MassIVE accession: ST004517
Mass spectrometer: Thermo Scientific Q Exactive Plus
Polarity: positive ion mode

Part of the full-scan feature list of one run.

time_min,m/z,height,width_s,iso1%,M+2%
12.38,616.9742,7.1e5,3,-,-
12.38,508.3573,7.0e5,5,51,-
12.38,464.3316,6.9e5,5,57,-
12.38,646.3251,6.9e5,5,104,-
12.38,486.3444,6.3e5,5,61,-
12.38,530.3705,6.0e5,4,-,-
12.38,552.3834,5.8e5,3,65,-
12.38,916.4454,5.7e5,3,-,-
12.38,563.3754,5.4e5,8,-,-
12.39,733.3500,2.8e6,4,80,-
12.39,755.3632,2.8e6,3,77,-
12.39,595.1435,2.7e6,3,35,-
12.39,297.1700,2.6e6,3,31,-
12.39,777.3762,2.2e6,3,78,-
12.39,612.1700,1.8e6,3,-,-
12.39,647.2514,1.5e6,3,-,-
12.39,457.3669,1.3e6,2,-,-
12.39,828.3924,1.2e6,3,78,-
12.39,149.0231,1.0e6,52,-,-
12.39,850.4051,9.2e5,3,106,-
12.39,872.4187,7.8e5,3,94,-
12.39,577.1327,7.6e5,3,-,-
12.39,303.1691,7.4e5,2,-,-
12.39,894.4310,6.9e5,4,83,-
12.39,553.9478,6.6e5,3,-,-
12.39,587.9579,6.4e5,3,-,-
12.39,602.2983,6.2e5,3,93,-
12.39,538.9375,5.6e5,2,-,-
12.39,702.8239,5.4e5,3,-,-
12.39,724.8366,5.3e5,4,-,-
12.39,484.3106,5.1e5,13,-,-
12.40,689.3240,3.0e6,4,71,-
12.40,667.3109,2.9e6,4,69,-
12.40,711.3372,2.5e6,4,84,-
12.40,923.4978,1.8e6,3,52,-
12.40,762.3528,1.5e6,4,73,-
12.40,806.3787,1.3e6,4,76,-
12.40,784.3656,1.2e6,3,88,-
12.40,251.1275,8.5e5,3,-,-
12.40,680.8101,6.7e5,3,-,-
12.40,382.2428,6.6e5,5,-,-
12.40,111.5214,5.6e5,3,-,-
12.40,286.2737,4.9e5,2,-,-
12.40,672.2978,4.7e5,3,80,-
12.42,645.2977,2.8e6,4,71,-
12.42,455.3511,2.3e6,3,36,-
12.42,623.2849,2.2e6,4,73,-
12.42,718.3261,1.6e6,3,73,-
12.42,696.3135,1.5e6,4,70,-
12.42,740.3395,1.4e6,4,72,-
12.42,498.3262,1.1e6,9,25,-
12.42,433.1862,9.7e5,3,51,-
12.42,617.4038,9.5e5,3,-,-
12.42,423.3613,9.3e5,4,-,-
12.42,437.3405,8.5e5,3,-,-
12.42,453.6993,8.4e5,3,66,-
12.42,1140.4836,6.4e5,2,62,-
12.42,658.7980,6.2e5,3,-,-
12.42,631.3836,6.2e5,2,-,-
12.42,628.2711,5.9e5,3,-,-
12.42,636.7844,5.5e5,4,-,-
12.42,614.7714,5.0e5,4,-,-
12.42,606.2578,4.9e5,3,80,-
12.43,964.3788,1.7e6,3,52,-
12.43,601.2715,1.7e6,3,72,-
12.43,674.3004,1.7e6,4,63,-
12.43,1008.4050,1.6e6,3,56,-
12.43,652.2872,1.6e6,3,65,-
12.43,1052.4314,1.4e6,3,56,-
12.43,579.2585,1.4e6,3,69,-
12.43,630.2742,1.3e6,2,70,-
12.43,788.2741,1.1e6,4,39,-
12.43,652.4405,1.1e6,3,-,-
12.43,441.3719,1.0e6,3,-,-
12.43,1096.4579,9.6e5,4,58,-
12.43,635.4142,9.2e5,3,-,-
12.43,639.1694,8.6e5,4,-,-
12.43,656.1960,7.7e5,4,-,-
12.43,599.3928,7.1e5,3,-,-
12.43,744.2477,6.5e5,3,-,-
12.43,258.2788,6.1e5,6,-,-
12.43,649.3937,5.4e5,3,-,-
12.43,793.2291,5.3e5,3,-,-
12.43,365.6836,5.0e5,2,-,-
12.44,920.3526,1.6e6,4,53,-
12.44,876.3264,1.4e6,3,50,-
12.44,832.3002,1.3e6,4,45,-
12.44,557.2456,1.1e6,3,-,-
12.44,535.2322,1.0e6,2,-,-
12.44,410.2376,8.4e5,4,24,-
12.44,608.2610,8.3e5,3,52,-
12.44,586.2482,6.6e5,3,-,-
12.44,346.3310,5.8e5,3,-,-
12.44,513.2189,5.5e5,3,-,-
12.44,564.2354,5.0e5,3,63,-
12.46,272.2944,9.7e5,3,-,-
12.46,358.2944,6.8e5,2,-,-
12.46,258.1337,6.1e5,3,-,-
12.46,235.1177,5.3e5,3,-,-
12.46,217.1073,4.8e5,3,-,-
12.47,84.0808,1.2e6,130,-,-
12.48,437.1927,2.4e6,4,26,-
12.48,119.0854,1.5e6,2,-,-
12.48,313.2368,1.2e6,3,-,-
12.48,135.0801,9.4e5,3,-,-
12.48,235.0688,9.1e5,2,-,-
12.48,295.2264,8.7e5,3,-,-
12.48,277.2159,8.2e5,3,-,-
12.48,343.2627,7.8e5,2,-,-
12.48,281.1380,7.2e5,2,-,-
12.48,255.5821,6.7e5,2,-,-
12.48,272.2580,5.1e5,3,-,-
12.50,460.2685,7.0e5,3,26,-
12.50,616.4256,5.6e5,5,28,-
12.51,298.2736,1.7e6,4,17,-
12.51,528.3729,5.1e5,5,32,-
12.52,484.3471,3.9e6,5,24,4
12.52,467.3206,9.8e5,5,26,-
12.52,101.0595,4.9e5,7,-,-
12.54,396.2586,2.4e6,4,21,-
12.55,286.3101,3.5e6,4,18,-
12.55,327.0077,2.3e6,5,9,91
12.55,556.4046,2.1e6,6,26,-
12.55,585.2698,9.0e5,2,-,-
12.55,331.0017,7.5e5,5,-,-
12.56,346.3312,3.0e6,3,21,-
12.56,110.5215,2.4e6,18,-,-
12.56,255.1952,5.2e5,4,-,-
12.57,468.3159,7.9e5,5,26,-
12.57,514.3576,5.3e5,6,-,-
12.57,431.3149,4.7e5,3,-,-
12.59,375.2889,1.0e6,2,-,-
12.59,111.9681,8.8e5,57,-,-
12.59,371.3261,6.5e5,3,-,-
12.59,258.2789,5.3e5,4,-,-
12.60,109.5214,8.0e5,24,-,-
12.60,407.3665,5.6e5,4,-,-
12.61,393.2851,3.9e6,4,21,-
12.61,376.2587,1.7e6,4,20,-
12.61,373.2730,9.3e5,4,31,-
12.61,559.3913,7.7e5,4,50,-
12.61,581.4044,6.9e5,4,59,-
12.61,420.3310,5.9e5,2,-,-
12.63,360.3100,2.6e6,2,18,-
12.63,99.0134,2.2e6,44,-,-
12.63,100.5097,1.4e6,63,-,-
12.63,515.3646,7.6e5,5,76,-
12.63,537.3781,7.3e5,5,58,-
12.64,110.5215,2.4e6,35,-,-
12.64,184.9853,1.0e6,24,-,-
12.64,471.3389,9.0e5,5,48,-
12.64,493.3520,9.0e5,5,53,-
12.64,437.3478,8.9e5,2,-,-
12.64,476.2760,8.8e5,3,-,-
12.64,152.9947,7.9e5,26,-,-
12.65,286.2736,1.9e6,3,21,-
12.65,449.3260,1.0e6,4,47,-
12.65,704.5137,7.5e5,4,36,-
12.65,427.3133,6.1e5,5,52,-
12.65,748.5396,5.7e5,5,41,-
12.65,792.5655,5.6e5,5,35,-
12.67,97.5142,2.1e6,44,-,-
12.67,159.9689,1.2e6,25,-,-
12.67,490.1696,1.2e6,2,-,-
12.67,115.9638,1.1e6,30,-,-
12.67,200.9953,1.1e6,24,-,-
12.67,108.5173,9.5e5,25,-,-
12.67,90.5066,6.6e5,71,-,-
12.68,99.5120,3.5e6,68,-,-
12.68,141.9584,2.6e6,31,-,-
12.68,473.1430,9.8e5,3,-,-
12.68,131.9740,8.8e5,54,-,-
12.68,97.9686,8.4e5,27,-,-
12.68,272.2943,7.1e5,7,-,-
12.69,89.5065,3.8e6,28,-,-
12.69,457.3665,1.4e6,3,-,-
12.69,282.2786,1.4e6,3,-,-
12.70,446.1435,1.7e6,3,-,-
12.70,119.0826,1.4e6,2,-,-
12.70,175.0598,1.2e6,2,-,-
12.70,262.5353,8.0e5,3,35,-
12.70,714.4915,7.6e5,2,-,-
12.70,660.4875,7.4e5,6,-,-
12.70,468.3078,6.9e5,2,-,-
12.70,634.3780,5.1e5,5,-,-
12.70,283.0485,4.9e5,5,-,-
12.72,649.2722,4.1e6,2,71,-
12.72,397.2001,3.5e6,2,29,-
12.72,91.0540,3.0e6,4,-,-
12.72,165.0755,2.8e6,2,-,-
12.72,295.1171,2.8e6,2,16,-
12.72,94.0477,2.7e6,2,-,-
12.72,856.8758,2.4e6,2,-,-
12.72,458.2529,2.3e6,2,-,-
12.72,599.4350,2.1e6,6,46,-
12.72,429.1172,2.0e6,3,-,-
12.72,515.1349,1.7e6,5,-,-
12.72,630.4409,1.6e6,8,40,-
12.72,883.3327,1.4e6,2,-,-
12.72,264.5872,1.4e6,4,38,-
